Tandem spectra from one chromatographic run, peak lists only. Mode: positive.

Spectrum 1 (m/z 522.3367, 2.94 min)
87.0450 ... 3; 89.0612 ... 44; 90.0653 ... 2; 131.0721 ... 2; 133.0867 ... 45; 134.0906 ... 3; 177.1127 ... 21; 178.1166 ... 2; 221.1391 ... 7; 265.1625 ... 3; 266.1657 ... 1; 283.1747 ... 2; 309.1908 ... 2; 353.2174 ... 2; 371.2242 ... 1; 415.2559 ... 2; 459.2834 ... 2; 485.2944 ... 1; 503.3064 ... 100; 504.3094 ... 24; 505.3114 ... 5; 520.3328 ... 87; 522.3378 ... 6

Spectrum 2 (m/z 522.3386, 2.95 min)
87.0458 ... 4; 89.0613 ... 39; 90.0650 ... 1; 131.0712 ... 2; 133.0868 ... 48; 134.0912 ... 2; 175.0971 ... 2; 177.1120 ... 20; 178.1171 ... 2; 221.1379 ... 7; 222.1468 ... 1; 265.1636 ... 4; 309.1872 ... 2; 327.1986 ... 1; 353.2156 ... 2; 371.2268 ... 1; 397.2443 ... 2; 415.2535 ... 3; 459.2747 ... 3; 485.2997 ... 1; 503.3066 ... 100; 504.3092 ... 26; 505.3118 ... 5; 520.3325 ... 90; 522.3392 ... 7

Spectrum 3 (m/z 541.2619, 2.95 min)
116.0719 ... 2; 130.0940 ... 1; 160.0895 ... 2; 164.0727 ... 1; 165.0728 ... 1; 166.0924 ... 1; 215.1416 ... 2; 249.1318 ... 1; 252.9576 ... 1; 255.1598 ... 1; 271.1317 ... 2; 274.1195 ... 2; 292.0742 ... 1; 326.1639 ... 1; 378.1302 ... 1; 380.1076 ... 1; 388.1342 ... 1; 444.1273 ... 1; 474.9421 ... 1; 481.1891 ... 2; 481.2632 ... 10; 482.2779 ... 2; 483.1556 ... 2; 493.2428 ... 2; 524.1736 ... 1; 538.2465 ... 2; 539.2689 ... 78; 541.2626 ... 100

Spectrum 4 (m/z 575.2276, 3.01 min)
129.0587 ... 1; 133.0815 ... 1; 159.0902 ... 1; 195.0623 ... 1; 207.0194 ... 1; 207.0592 ... 1; 233.0475 ... 1; 234.0811 ... 1; 277.0872 ... 1; 284.1982 ... 1; 297.2029 ... 1; 369.1490 ... 1; 375.1735 ... 1; 394.1765 ... 1; 424.1545 ... 1; 473.1957 ... 2; 487.2137 ... 1; 517.2254 ... 25; 518.2302 ... 7; 519.2221 ... 3; 531.2556 ... 2; 555.2098 ... 2; 565.1616 ... 1; 572.2139 ... 3; 572.3234 ... 7; 573.2060 ... 1; 573.4035 ... 1; 575.2288 ... 100

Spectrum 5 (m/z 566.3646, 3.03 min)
87.0448 ... 3; 89.0610 ... 32; 131.0710 ... 2; 133.0868 ... 32; 134.0900 ... 2; 175.0956 ... 1; 177.1118 ... 13; 178.1159 ... 1; 221.1392 ... 4; 265.1657 ... 2; 309.1882 ... 2; 353.2154 ... 1; 441.2686 ... 1; 459.2784 ... 1; 503.3061 ... 2; 547.3326 ... 64; 548.3361 ... 18; 549.3370 ... 3; 564.3588 ... 100; 566.3657 ... 6

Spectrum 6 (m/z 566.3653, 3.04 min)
87.0444 ... 2; 89.0612 ... 22; 90.0641 ... 1; 131.0703 ... 2; 133.0864 ... 25; 134.0901 ... 2; 177.1123 ... 13; 221.1402 ... 4; 265.1644 ... 3; 309.1934 ... 1; 327.2033 ... 1; 353.2159 ... 2; 397.2438 ... 1; 459.2810 ... 2; 503.3027 ... 1; 547.3322 ... 60; 548.3358 ... 16; 549.3372 ... 4; 564.3589 ... 100; 566.3652 ... 6

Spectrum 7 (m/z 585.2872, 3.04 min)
159.1226 ... 2; 182.1016 ... 1; 188.1097 ... 1; 220.1245 ... 2; 276.1599 ... 1; 280.1520 ... 1; 282.1276 ... 1; 285.0170 ... 2; 285.1530 ... 2; 286.1697 ... 1; 287.0216 ... 1; 297.1354 ... 2; 305.0741 ... 1; 327.1555 ... 1; 339.0608 ... 1; 357.2221 ... 1; 431.6925 ... 1; 493.6938 ... 2; 507.2063 ... 1; 525.2901 ... 14; 526.2901 ... 5; 550.3670 ... 1; 582.2640 ... 2; 582.3275 ... 1; 583.1866 ... 3; 583.2242 ... 4; 583.2935 ... 100; 585.2895 ... 69

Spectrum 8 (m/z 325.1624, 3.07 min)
86.0961 ... 8; 124.0792 ... 10; 136.0781 ... 8; 144.0388 ... 8; 157.1136 ... 11; 162.0543 ... 14; 166.0867 ... 8; 167.0672 ... 7; 181.0897 ... 12; 191.0734 ... 23; 194.1511 ... 7; 209.0841 ... 10; 216.1023 ... 9; 234.1506 ... 8; 256.1413 ... 8; 261.1441 ... 7; 263.0800 ... 9; 263.1252 ... 14; 263.1622 ... 51; 264.1661 ... 17; 275.0804 ... 16; 281.1798 ... 7; 285.9080 ... 8; 307.1568 ... 39; 309.2047 ... 11; 315.0921 ... 13; 323.1886 ... 10; 325.1639 ... 100

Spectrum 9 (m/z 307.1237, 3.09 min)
103.0399 ... 8; 133.0339 ... 3; 136.0760 ... 8; 138.0930 ... 16; 145.0179 ... 7; 146.0418 ... 9; 152.0673 ... 6; 155.0489 ... 4; 159.0511 ... 15; 164.0708 ... 40; 168.0555 ... 10; 174.0739 ... 3; 181.0624 ... 15; 182.0808 ... 15; 183.0800 ... 4; 189.0458 ... 3; 190.0698 ... 3; 203.0747 ... 10; 207.0502 ... 4; 225.0896 ... 8; 227.1010 ... 3; 233.0682 ... 6; 247.1017 ... 8; 251.0832 ... 3; 269.1158 ... 7; 277.0925 ... 5; 289.1551 ... 4; 307.1237 ... 100

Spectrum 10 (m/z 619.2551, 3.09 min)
227.9276 ... 4; 232.9237 ... 3; 243.9415 ... 4; 245.9370 ... 8; 246.9220 ... 5; 247.9350 ... 6; 267.9417 ... 5; 274.9331 ... 6; 287.9519 ... 6; 289.9411 ... 6; 290.9250 ... 3; 329.9593 ... 3; 331.9557 ... 6; 333.9519 ... 3; 349.9650 ... 4; 351.9603 ... 6; 391.9731 ... 3; 393.9690 ... 9; 413.9794 ... 3; 415.9728 ... 5; 455.9938 ... 4; 475.9927 ... 9; 477.9855 ... 8; 540.0038 ... 16; 558.0195 ... 5; 561.2535 ... 24; 562.2505 ... 4; 619.2554 ... 100

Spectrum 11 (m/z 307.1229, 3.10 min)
89.0622 ... 4; 103.0408 ... 6; 115.0070 ... 3; 133.0892 ... 3; 136.0754 ... 4; 138.0917 ... 10; 146.0410 ... 8; 152.0707 ... 3; 155.0465 ... 4; 159.0498 ... 9; 164.0728 ... 14; 168.0548 ... 15; 177.0451 ... 4; 181.0618 ... 8; 182.0813 ... 5; 189.0466 ... 7; 196.0828 ... 3; 203.0741 ... 8; 207.0558 ... 4; 225.0885 ... 10; 233.0671 ... 5; 247.1078 ... 3; 251.0790 ... 3; 256.1083 ... 8; 269.1147 ... 4; 278.1255 ... 3; 289.1493 ... 5; 307.1242 ... 100

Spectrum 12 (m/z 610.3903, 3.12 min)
87.0453 ... 4; 89.0612 ... 36; 90.0639 ... 2; 131.0706 ... 3; 133.0866 ... 35; 134.0902 ... 3; 175.0980 ... 1; 177.1128 ... 14; 178.1134 ... 1; 221.1383 ... 4; 265.1693 ... 2; 309.1869 ... 2; 547.3382 ... 1; 591.3586 ... 46; 592.3603 ... 15; 593.3647 ... 3; 608.3853 ... 100; 610.3887 ... 8

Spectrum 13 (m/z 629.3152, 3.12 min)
97.1025 ... 1; 119.0857 ... 2; 167.1131 ... 2; 169.0174 ... 1; 175.0721 ... 1; 183.1549 ... 1; 187.1085 ... 2; 187.1515 ... 2; 245.1219 ... 2; 247.0441 ... 2; 279.1166 ... 2; 287.1530 ... 1; 460.0930 ... 2; 529.1573 ... 2; 538.2111 ... 1; 569.3157 ... 15; 570.3148 ... 5; 571.3171 ... 2; 575.2693 ... 2; 582.6670 ... 2; 601.2405 ... 2; 609.2312 ... 2; 612.1526 ... 2; 613.2713 ... 2; 627.1511 ... 1; 627.2070 ... 1; 627.3193 ... 100; 629.3135 ... 66

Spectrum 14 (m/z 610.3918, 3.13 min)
87.0465 ... 3; 89.0609 ... 32; 91.0763 ... 1; 131.0689 ... 1; 133.0872 ... 29; 134.0896 ... 2; 177.1120 ... 12; 221.1407 ... 4; 265.1611 ... 2; 309.1911 ... 2; 353.2159 ... 3; 459.2596 ... 1; 503.3100 ... 2; 547.3300 ... 2; 591.3575 ... 47; 592.3658 ... 14; 593.3676 ... 4; 607.3369 ... 1; 608.3286 ... 5; 608.3853 ... 100; 610.3926 ... 9

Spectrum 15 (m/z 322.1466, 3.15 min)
103.0392 ... 6; 115.0770 ... 6; 130.0866 ... 10; 131.0718 ... 7; 145.0166 ... 9; 159.0480 ... 7; 163.0292 ... 7; 164.0717 ... 10; 166.0914 ... 6; 168.0536 ... 20; 181.0657 ... 6; 183.0791 ... 10; 200.0805 ... 7; 203.1032 ... 6; 204.0763 ... 6; 213.0635 ... 6; 240.1079 ... 6; 247.1026 ... 7; 257.1199 ... 7; 265.1513 ... 7; 271.1306 ... 8; 272.1484 ... 7; 279.0987 ... 9; 291.1067 ... 6; 294.0868 ... 7; 303.1070 ... 12; 320.1665 ... 6; 322.1457 ... 100

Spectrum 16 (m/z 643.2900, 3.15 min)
525.2865 ... 5; 526.2909 ... 1; 583.2943 ... 15; 584.2968 ... 5; 641.2993 ... 100

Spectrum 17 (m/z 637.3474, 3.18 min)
87.0460 ... 10; 89.0617 ... 34; 103.0403 ... 100; 103.0766 ... 6; 119.0720 ... 6; 121.0866 ... 5; 131.0721 ... 9; 133.0874 ... 45; 147.0658 ... 21; 175.0979 ... 10; 177.1127 ... 24; 191.0922 ... 13; 207.1239 ... 7; 221.1392 ... 7; 235.1185 ... 12; 265.1660 ... 4; 279.1437 ... 6; 323.1700 ... 5; 367.1952 ... 4; 525.2905 ... 27; 526.2917 ... 5; 573.3144 ... 5; 583.2938 ... 94; 584.2982 ... 17; 619.3181 ... 37; 620.3203 ... 11; 635.3846 ... 48; 637.3472 ... 72

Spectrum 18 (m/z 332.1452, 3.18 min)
88.0456 ... 3; 89.0608 ... 9; 121.0128 ... 2; 121.0996 ... 3; 144.0804 ... 2; 147.0498 ... 2; 155.0846 ... 3; 166.0749 ... 3; 173.0669 ... 3; 177.1127 ... 3; 181.0652 ... 3; 193.0635 ... 4; 195.0961 ... 2; 195.1214 ... 5; 195.1486 ... 3; 197.0333 ... 3; 209.1042 ... 3; 216.1045 ... 3; 228.2013 ... 3; 231.9847 ... 2; 263.1334 ... 3; 300.1338 ... 3; 308.2074 ... 4; 313.1760 ... 3; 330.0828 ... 2; 330.1472 ... 11; 330.1892 ... 6; 332.1447 ... 100

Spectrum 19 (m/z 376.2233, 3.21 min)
86.0986 ... 29; 115.0864 ... 10; 120.0804 ... 44; 143.1194 ... 10; 156.0909 ... 9; 185.1628 ... 30; 192.1216 ... 11; 195.0327 ... 10; 195.0910 ... 10; 203.1178 ... 12; 211.1421 ... 14; 217.1343 ... 15; 218.1437 ... 10; 229.1448 ... 14; 245.1274 ... 30; 263.1415 ... 34; 287.1359 ... 12; 288.6906 ... 13; 299.0743 ... 11; 305.1588 ... 10; 307.0301 ... 9; 329.1237 ... 10; 330.1506 ... 11; 332.1870 ... 10; 335.1771 ... 14; 357.1806 ... 10; 374.2287 ... 18; 376.2223 ... 100

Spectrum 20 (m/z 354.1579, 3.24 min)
80.0563 ... 1; 87.0525 ... 1; 89.0605 ... 3; 103.0745 ... 1; 111.0763 ... 1; 148.0719 ... 1; 153.1445 ... 1; 154.0847 ... 1; 190.0509 ... 1; 191.0941 ... 1; 192.9748 ... 1; 193.0624 ... 1; 195.0921 ... 1; 199.1864 ... 2; 207.1146 ... 3; 208.1157 ... 1; 209.1296 ... 2; 277.1587 ... 1; 293.1189 ... 1; 303.1362 ... 1; 308.7677 ... 1; 328.1671 ... 1; 352.1485 ... 4; 352.2312 ... 1; 352.2607 ... 1; 354.1591 ... 100

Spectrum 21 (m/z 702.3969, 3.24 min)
643.2914 ... 3; 702.3964 ... 100

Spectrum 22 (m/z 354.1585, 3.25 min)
83.0516 ... 2; 87.0458 ... 2; 89.0604 ... 5; 95.0888 ... 2; 103.0410 ... 3; 103.0787 ... 2; 129.0527 ... 2; 133.0820 ... 2; 138.0282 ... 2; 151.0692 ... 2; 160.0998 ... 2; 169.0897 ... 2; 188.1034 ... 2; 195.1410 ... 2; 205.0992 ... 4; 207.1055 ... 2; 218.1165 ... 2; 243.1509 ... 3; 250.1137 ... 2; 286.0858 ... 2; 295.1359 ... 2; 296.1751 ... 2; 329.0863 ... 2; 335.1602 ... 2; 337.1448 ... 2; 352.1929 ... 2; 352.2364 ... 3; 354.1576 ... 100

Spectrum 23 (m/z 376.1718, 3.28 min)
86.0955 ... 1; 89.0617 ... 3; 103.0407 ... 4; 103.0768 ... 1; 120.0826 ... 1; 133.0819 ... 1; 135.0907 ... 1; 144.0830 ... 1; 147.1081 ... 1; 163.1010 ... 2; 167.0760 ... 1; 183.1496 ... 1; 184.1231 ... 1; 195.0920 ... 1; 210.1194 ... 1; 217.1138 ... 1; 229.1530 ... 2; 239.1241 ... 1; 245.1341 ... 1; 251.1446 ... 1; 270.1125 ... 1; 295.1376 ... 1; 300.0876 ... 1; 316.1753 ... 1; 341.1361 ... 1; 373.6620 ... 2; 374.1763 ... 1; 376.1717 ... 100

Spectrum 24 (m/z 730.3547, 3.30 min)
613.3406 ... 17; 614.3484 ... 3; 671.3464 ... 59; 672.3503 ... 19; 673.3547 ... 4; 727.3998 ... 2; 730.3544 ... 100

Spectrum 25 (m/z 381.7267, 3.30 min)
87.0516 ... 8; 89.0603 ... 100; 133.0855 ... 69; 134.0894 ... 14; 140.0339 ... 9; 144.0751 ... 24; 154.0281 ... 9; 155.1022 ... 9; 166.0927 ... 33; 167.0404 ... 8; 177.1167 ... 20; 178.1182 ... 14; 179.0018 ... 9; 188.1039 ... 27; 189.1087 ... 12; 210.1204 ... 22; 229.1537 ... 8; 232.1353 ... 25; 233.0655 ... 12; 240.1041 ... 14; 254.1416 ... 14; 277.0980 ... 11; 359.6804 ... 8; 362.7217 ... 12; 373.2155 ... 24; 373.7178 ... 16; 379.2061 ... 10; 380.0971 ... 8

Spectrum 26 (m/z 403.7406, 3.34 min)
89.0617 ... 100; 103.0423 ... 12; 122.0629 ... 9; 133.0868 ... 84; 144.0800 ... 16; 166.0921 ... 31; 175.1013 ... 11; 177.1108 ... 29; 188.1020 ... 40; 195.1215 ... 10; 199.1208 ... 15; 210.1168 ... 46; 211.1143 ... 13; 221.1360 ... 24; 232.1305 ... 18; 240.1156 ... 10; 241.1408 ... 10; 254.1355 ... 9; 265.1604 ... 26; 276.1512 ... 10; 277.0948 ... 14; 375.2173 ... 9; 384.2498 ... 23; 384.7382 ... 16; 392.7487 ... 9; 395.2272 ... 67; 395.7243 ... 32; 397.2357 ... 11

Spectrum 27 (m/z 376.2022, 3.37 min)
87.0457 ... 43; 89.0618 ... 11; 90.0635 ... 7; 102.0708 ... 12; 103.0393 ... 100; 103.0766 ... 19; 120.0848 ... 13; 124.0829 ... 14; 131.0701 ... 15; 133.0880 ... 39; 134.0950 ... 6; 140.0779 ... 7; 146.0945 ... 24; 148.0927 ... 11; 157.1007 ... 7; 163.0996 ... 7; 168.1038 ... 17; 177.1134 ... 14; 190.1205 ... 10; 211.1528 ... 7; 217.1356 ... 6; 219.1483 ... 9; 221.1360 ... 19; 246.1497 ... 8; 247.1455 ... 8; 263.1474 ... 9; 272.1564 ... 8; 374.2354 ... 9

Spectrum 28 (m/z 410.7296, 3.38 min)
87.0462 ... 30; 89.0608 ... 42; 103.0422 ... 50; 104.0445 ... 19; 120.0821 ... 14; 133.0854 ... 80; 147.0614 ... 20; 151.0655 ... 19; 173.0789 ... 48; 177.1118 ... 28; 178.1108 ... 19; 188.1075 ... 49; 195.0937 ... 34; 203.0636 ... 30; 210.1176 ... 22; 211.1672 ... 15; 217.1074 ... 20; 232.1291 ... 18; 236.1138 ... 19; 239.1162 ... 27; 261.1305 ... 17; 264.1608 ... 16; 286.1257 ... 16; 291.1281 ... 22; 298.1646 ... 16; 301.1315 ... 21; 319.1904 ... 17; 409.1475 ... 100

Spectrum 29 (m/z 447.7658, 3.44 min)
87.0458 ... 15; 89.0612 ... 85; 111.0872 ... 11; 133.0867 ... 100; 144.0762 ... 22; 147.0675 ... 10; 166.0940 ... 17; 173.1274 ... 11; 177.1113 ... 28; 188.1001 ... 61; 210.1166 ... 20; 217.1093 ... 11; 221.1407 ... 52; 232.1286 ... 24; 233.0815 ... 14; 243.1466 ... 17; 254.1445 ... 16; 265.1642 ... 24; 276.1590 ... 19; 283.1684 ... 11; 359.1343 ... 14; 428.2628 ... 23; 436.7816 ... 18; 439.2523 ... 58; 439.7047 ... 11; 439.7487 ... 38; 440.2596 ... 21; 445.2460 ... 16

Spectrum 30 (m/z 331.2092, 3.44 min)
95.0863 ... 2; 135.1156 ... 2; 147.0689 ... 1; 158.0583 ... 2; 167.1024 ... 3; 187.1917 ... 3; 210.0351 ... 2; 213.1055 ... 2; 215.0644 ... 1; 221.0884 ... 2; 225.0864 ... 2; 229.0763 ... 2; 237.9988 ... 3; 239.1406 ... 2; 243.0558 ... 2; 251.1513 ... 2; 257.0572 ... 2; 262.0182 ... 2; 270.0695 ... 2; 284.1692 ... 2; 291.1572 ... 3; 310.1130 ... 2; 312.0719 ... 2; 312.1124 ... 2; 315.9026 ... 3; 316.8011 ... 2; 329.1875 ... 10; 331.2095 ... 100

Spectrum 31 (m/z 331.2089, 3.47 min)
89.0610 ... 3; 112.0889 ... 2; 133.1006 ... 2; 136.0729 ... 2; 145.0742 ... 2; 149.0793 ... 2; 151.0349 ... 2; 152.1120 ... 2; 160.8801 ... 2; 188.0673 ... 2; 206.1284 ... 2; 216.1018 ... 2; 220.2148 ... 2; 270.8640 ... 2; 273.0939 ... 2; 293.2060 ... 2; 298.0232 ... 2; 307.7093 ... 2; 309.1368 ... 3; 313.1534 ... 3; 313.1775 ... 2; 314.1487 ... 2; 315.1377 ... 3; 315.1701 ... 2; 317.1538 ... 2; 329.1433 ... 2; 329.1921 ... 15; 331.2091 ... 100

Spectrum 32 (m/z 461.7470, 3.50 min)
87.0468 ... 13; 89.0617 ... 53; 102.0690 ... 5; 103.0406 ... 100; 121.0851 ... 5; 131.0732 ... 12; 133.0871 ... 39; 147.0665 ... 11; 151.0663 ... 15; 163.0963 ... 5; 166.0882 ... 13; 173.0809 ... 17; 177.1117 ... 15; 188.1047 ... 9; 191.0946 ... 12; 195.0935 ... 21; 210.1176 ... 11; 217.1058 ... 18; 221.1363 ... 7; 235.1142 ... 7; 239.1195 ... 20; 261.1336 ... 15; 265.1641 ... 6; 283.1483 ... 11; 430.2212 ... 6; 435.2206 ... 8; 453.2391 ... 8; 461.7502 ... 12

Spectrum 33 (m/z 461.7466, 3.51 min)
87.0460 ... 13; 89.0600 ... 45; 103.0407 ... 100; 103.0777 ... 15; 104.0433 ... 10; 124.0817 ... 6; 131.0685 ... 6; 133.0858 ... 49; 147.0664 ... 18; 151.0691 ... 17; 163.0992 ... 15; 166.0898 ... 9; 173.0788 ... 23; 177.1129 ... 18; 191.0940 ... 6; 193.0493 ... 6; 195.0937 ... 35; 203.0732 ... 7; 217.1064 ... 38; 221.1426 ... 9; 235.1186 ... 13; 239.1200 ... 31; 261.1307 ... 17; 279.1431 ... 8; 283.1471 ... 14; 430.2234 ... 8; 435.2114 ... 6; 453.2289 ... 17

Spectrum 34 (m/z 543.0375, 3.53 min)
191.9549 ... 4; 246.9943 ... 3; 248.9975 ... 2; 265.0019 ... 7; 266.0124 ... 15; 267.0074 ... 4; 268.0081 ... 8; 274.9993 ... 7; 276.0070 ... 14; 276.9984 ... 3; 278.0013 ... 6; 293.9883 ... 31; 294.9909 ... 4; 295.9850 ... 10; 296.9864 ... 2; 309.9815 ... 3; 310.9946 ... 4; 311.9969 ... 15; 312.9948 ... 3; 313.9952 ... 6; 327.9763 ... 4; 328.9809 ... 2; 355.9705 ... 100; 356.9757 ... 27; 357.9690 ... 42; 358.9760 ... 12; 359.9704 ... 3; 543.0374 ... 33

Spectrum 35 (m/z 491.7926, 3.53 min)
89.0614 ... 100; 90.0612 ... 11; 124.0808 ... 7; 131.0721 ... 20; 133.0860 ... 88; 134.0910 ... 9; 144.0754 ... 11; 166.0915 ... 21; 177.1120 ... 37; 188.1026 ... 18; 193.0467 ... 8; 199.1263 ... 12; 210.1164 ... 19; 221.1396 ... 16; 232.1316 ... 39; 243.1195 ... 8; 243.1477 ... 9; 254.1450 ... 31; 276.1552 ... 9; 320.1872 ... 13; 472.2885 ... 11; 475.2258 ... 7; 480.8036 ... 9; 481.3066 ... 7; 483.2788 ... 65; 483.7805 ... 32; 484.2815 ... 9; 490.2355 ... 10

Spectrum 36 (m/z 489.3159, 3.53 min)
89.0615 ... 46; 133.0860 ... 36; 134.0907 ... 5; 154.0313 ... 5; 166.0893 ... 14; 177.1106 ... 29; 188.1030 ... 5; 210.1168 ... 14; 221.1389 ... 10; 232.1327 ... 15; 233.0703 ... 5; 243.1550 ... 4; 276.1596 ... 4; 283.1737 ... 5; 295.6912 ... 4; 309.6918 ... 4; 472.2861 ... 17; 472.7817 ... 10; 480.8023 ... 10; 481.2969 ... 9; 483.2864 ... 15; 483.7791 ... 5; 486.2377 ... 100; 486.7353 ... 54; 487.2434 ... 40; 487.3139 ... 4; 487.7396 ... 15; 489.3148 ... 5

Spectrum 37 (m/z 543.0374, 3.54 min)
191.9541 ... 6; 193.9537 ... 3; 205.9440 ... 2; 243.0019 ... 2; 249.9980 ... 2; 258.9749 ... 2; 265.0038 ... 9; 266.0103 ... 27; 267.0113 ... 4; 268.0094 ... 7; 275.0014 ... 6; 276.0049 ... 18; 277.0061 ... 6; 278.0042 ... 7; 293.9888 ... 45; 294.9930 ... 6; 295.9868 ... 13; 309.9799 ... 4; 310.9918 ... 5; 311.9976 ... 21; 312.9991 ... 3; 313.9965 ... 8; 328.9774 ... 3; 355.9701 ... 100; 356.9754 ... 37; 357.9688 ... 56; 358.9733 ... 11; 543.0373 ... 35

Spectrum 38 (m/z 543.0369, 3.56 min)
178.0331 ... 2; 191.9531 ... 4; 193.9501 ... 2; 257.9633 ... 2; 265.0049 ... 7; 266.0104 ... 19; 267.0072 ... 4; 268.0088 ... 7; 274.9983 ... 6; 276.0068 ... 7; 277.0003 ... 3; 278.0045 ... 5; 293.9888 ... 23; 294.9914 ... 8; 295.9881 ... 9; 309.9825 ... 2; 310.9905 ... 5; 311.9993 ... 11; 312.9966 ... 3; 313.9990 ... 4; 327.9734 ... 3; 329.9677 ... 1; 355.9711 ... 100; 356.9752 ... 24; 357.9705 ... 47; 358.9739 ... 7; 359.9776 ... 2; 543.0386 ... 35

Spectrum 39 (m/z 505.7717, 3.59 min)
87.0457 ... 13; 89.0612 ... 33; 103.0396 ... 100; 103.0767 ... 9; 133.0858 ... 38; 147.0641 ... 20; 151.0677 ... 8; 166.0897 ... 10; 173.0816 ... 14; 177.1112 ... 18; 188.1051 ... 10; 193.0500 ... 16; 195.0949 ... 17; 203.0749 ... 12; 217.1077 ... 26; 235.1169 ... 12; 239.1204 ... 19; 261.1331 ... 23; 265.9868 ... 16; 283.1444 ... 19; 283.9982 ... 8; 302.6784 ... 11; 305.1559 ... 9; 319.0160 ... 9; 497.2604 ... 18; 497.7614 ... 10; 503.2959 ... 10; 505.7719 ... 43

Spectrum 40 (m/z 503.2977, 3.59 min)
87.0450 ... 18; 89.0619 ... 63; 103.0402 ... 100; 103.0779 ... 9; 124.0817 ... 12; 131.0726 ... 10; 133.0860 ... 54; 146.0941 ... 15; 147.0665 ... 20; 151.0667 ... 9; 173.0832 ... 14; 177.1133 ... 27; 181.0654 ... 9; 191.0911 ... 9; 193.0513 ... 19; 195.0951 ... 17; 199.1287 ... 12; 217.1085 ... 25; 221.1397 ... 36; 235.1163 ... 12; 239.1209 ... 19; 243.1549 ... 14; 247.9778 ... 12; 283.1443 ... 12; 319.0161 ... 19; 497.2542 ... 11; 501.2431 ... 16; 501.7484 ... 9

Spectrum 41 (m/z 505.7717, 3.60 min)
87.0447 ... 28; 89.0614 ... 78; 103.0403 ... 100; 133.0877 ... 67; 147.0649 ... 23; 166.0912 ... 21; 173.0787 ... 24; 177.1126 ... 64; 191.0923 ... 20; 193.0507 ... 31; 195.0926 ... 39; 217.1045 ... 48; 221.1417 ... 20; 239.1207 ... 49; 261.1349 ... 29; 265.9872 ... 18; 279.1484 ... 14; 283.1498 ... 21; 284.0001 ... 16; 305.1614 ... 20; 349.1825 ... 14; 494.7881 ... 13; 497.2601 ... 23; 497.7682 ... 21; 498.2658 ... 13; 503.2311 ... 14; 503.2940 ... 24; 505.7726 ... 61

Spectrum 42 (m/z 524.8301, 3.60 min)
87.0465 ... 12; 89.0606 ... 88; 102.0688 ... 10; 103.0386 ... 7; 124.0821 ... 8; 133.0859 ... 61; 134.0922 ... 7; 144.0796 ... 13; 155.0997 ... 9; 166.0927 ... 7; 175.1006 ... 9; 177.1120 ... 52; 188.1077 ... 21; 196.0947 ... 6; 199.1265 ... 23; 210.1177 ... 11; 221.1410 ... 37; 222.1404 ... 9; 232.1260 ... 11; 243.1525 ... 14; 265.1657 ... 19; 283.1794 ... 7; 494.7692 ... 6; 504.3297 ... 6; 516.3266 ... 7; 516.8180 ... 6; 522.3622 ... 7; 523.2731 ... 100

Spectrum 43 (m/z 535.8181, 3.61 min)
89.0609 ... 69; 133.0865 ... 100; 134.0911 ... 16; 144.0778 ... 14; 149.0267 ... 14; 166.0950 ... 16; 175.0969 ... 12; 177.1137 ... 59; 178.1173 ... 12; 188.1048 ... 13; 193.0504 ... 58; 194.0534 ... 16; 210.1154 ... 46; 221.1368 ... 26; 232.1313 ... 20; 237.0784 ... 58; 238.0762 ... 11; 276.1551 ... 13; 298.1694 ... 10; 516.3162 ... 15; 519.2416 ... 31; 520.2574 ... 14; 524.8320 ... 35; 525.3313 ... 20; 527.3071 ... 69; 527.8104 ... 30; 528.3106 ... 14; 535.8152 ... 47

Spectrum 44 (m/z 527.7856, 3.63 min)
87.0454 ... 12; 89.0610 ... 56; 103.0398 ... 100; 124.0811 ... 9; 133.0854 ... 23; 147.0655 ... 11; 151.0675 ... 12; 163.0962 ... 9; 173.0815 ... 33; 177.1105 ... 34; 181.0623 ... 8; 188.1030 ... 10; 191.0938 ... 13; 195.0937 ... 18; 217.1068 ... 8; 221.1401 ... 12; 235.1142 ... 11; 239.1213 ... 21; 261.1321 ... 16; 283.1443 ... 15; 496.7657 ... 9; 501.2696 ... 11; 516.7905 ... 10; 519.2733 ... 15; 519.7737 ... 12; 525.3097 ... 17; 525.8113 ... 11; 527.7873 ... 59

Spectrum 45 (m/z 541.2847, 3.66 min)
80.0569 ... 7; 87.0456 ... 13; 89.0618 ... 41; 103.0401 ... 100; 103.0770 ... 19; 124.0831 ... 8; 133.0860 ... 42; 146.0951 ... 10; 147.0649 ... 22; 147.1018 ... 10; 151.0695 ... 13; 155.1006 ... 6; 163.0977 ... 7; 173.0800 ... 16; 177.1110 ... 23; 191.0907 ... 14; 195.0933 ... 18; 207.1228 ... 6; 217.1065 ... 17; 228.1321 ... 8; 235.1191 ... 14; 239.1168 ... 9; 250.1430 ... 7; 251.1485 ... 6; 261.1297 ... 9; 266.0136 ... 6; 323.1651 ... 6; 355.9730 ... 20

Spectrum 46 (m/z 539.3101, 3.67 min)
87.0468 ... 22; 89.0615 ... 39; 103.0402 ... 100; 103.0767 ... 16; 117.0886 ... 11; 133.0874 ... 54; 147.0666 ... 29; 168.1105 ... 9; 173.0783 ... 21; 175.0972 ... 11; 177.1141 ... 18; 191.0917 ... 14; 195.0940 ... 35; 199.1256 ... 17; 207.1237 ... 11; 217.1080 ... 10; 221.1377 ... 17; 235.1195 ... 16; 239.1185 ... 21; 261.1321 ... 18; 279.1459 ... 20; 293.9860 ... 10; 305.1565 ... 9; 323.1643 ... 11; 355.9678 ... 14; 367.2016 ... 9; 411.2197 ... 10; 536.2831 ... 8

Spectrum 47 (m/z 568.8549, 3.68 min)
87.0457 ... 9; 89.0618 ... 83; 102.0711 ... 6; 103.0410 ... 11; 115.0742 ... 6; 124.0824 ... 7; 133.0867 ... 100; 144.0789 ... 12; 147.0665 ... 7; 166.0910 ... 18; 175.0960 ... 7; 177.1126 ... 58; 188.1040 ... 15; 199.1265 ... 18; 210.1156 ... 11; 221.1395 ... 19; 230.1531 ... 9; 239.1203 ... 7; 243.1510 ... 13; 265.1664 ... 19; 276.1656 ... 7; 303.1799 ... 6; 549.3225 ... 6; 560.3393 ... 10; 560.8392 ... 11; 567.2272 ... 7; 567.2971 ... 53; 568.8536 ... 16

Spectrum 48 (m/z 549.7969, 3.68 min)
87.0448 ... 20; 89.0618 ... 47; 103.0404 ... 100; 103.0774 ... 10; 131.0701 ... 7; 133.0862 ... 59; 147.0667 ... 8; 173.0826 ... 10; 175.0964 ... 8; 177.1112 ... 27; 191.0930 ... 18; 193.0543 ... 10; 195.0932 ... 8; 221.1224 ... 9; 221.1403 ... 9; 232.1273 ... 8; 235.1181 ... 11; 239.1213 ... 15; 261.1346 ... 11; 283.1448 ... 7; 305.1595 ... 7; 327.1735 ... 8; 507.2999 ... 7; 541.2922 ... 16; 541.7921 ... 9; 547.3130 ... 11; 547.8314 ... 8; 549.7958 ... 41

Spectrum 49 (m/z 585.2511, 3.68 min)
89.0605 ... 5; 131.0715 ... 2; 133.0823 ... 3; 135.1172 ... 2; 153.1285 ... 2; 166.0958 ... 2; 199.1334 ... 3; 201.0581 ... 2; 214.1407 ... 2; 227.0331 ... 2; 237.0887 ... 2; 237.8484 ... 2; 300.1009 ... 2; 413.2242 ... 2; 419.2262 ... 3; 477.2599 ... 2; 477.4892 ... 2; 503.3297 ... 2; 507.3020 ... 2; 522.8214 ... 2; 537.7782 ... 2; 582.2747 ... 16; 582.3218 ... 80; 582.8259 ... 49; 583.2725 ... 9; 583.3279 ... 29; 583.3879 ... 4; 585.2510 ... 100

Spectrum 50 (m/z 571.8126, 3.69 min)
89.0611 ... 50; 103.0403 ... 70; 117.0929 ... 9; 131.0717 ... 12; 133.0875 ... 65; 144.0797 ... 13; 147.0657 ... 19; 151.0683 ... 9; 166.0881 ... 10; 177.1124 ... 46; 188.1067 ... 10; 191.0916 ... 9; 195.0944 ... 16; 210.1130 ... 9; 217.1091 ... 14; 221.1400 ... 16; 235.1179 ... 19; 239.1200 ... 14; 283.1447 ... 9; 284.1573 ... 9; 302.1452 ... 9; 305.1605 ... 9; 561.8299 ... 9; 563.2954 ... 23; 563.8062 ... 13; 569.3430 ... 31; 569.8417 ... 23; 571.8124 ... 100

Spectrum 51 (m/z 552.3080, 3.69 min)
80.0549 ... 12; 87.0465 ... 23; 89.0613 ... 44; 103.0406 ... 100; 103.0768 ... 25; 104.0441 ... 9; 113.0610 ... 11; 124.0811 ... 20; 131.0704 ... 10; 133.0851 ... 45; 147.0658 ... 18; 173.0780 ... 9; 177.1118 ... 22; 178.1132 ... 9; 190.1218 ... 16; 217.1099 ... 10; 221.1321 ... 9; 228.1295 ... 26; 235.1223 ... 12; 243.1555 ... 11; 250.1419 ... 13; 265.1680 ... 10; 272.1549 ... 13; 279.1465 ... 11; 541.2920 ... 14; 549.7903 ... 28; 550.3057 ... 10; 550.7983 ... 14

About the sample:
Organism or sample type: Homo sapiens
Acquired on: maXis
Preparation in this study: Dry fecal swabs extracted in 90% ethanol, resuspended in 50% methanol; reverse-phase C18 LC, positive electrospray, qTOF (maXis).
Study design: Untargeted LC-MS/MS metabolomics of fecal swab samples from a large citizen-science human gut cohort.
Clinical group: unhealthy (not otherwise specified)
Material: feces
Extract: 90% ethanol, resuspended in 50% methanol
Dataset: AmericanGut3K dataset
Tags: Fecal
MassIVE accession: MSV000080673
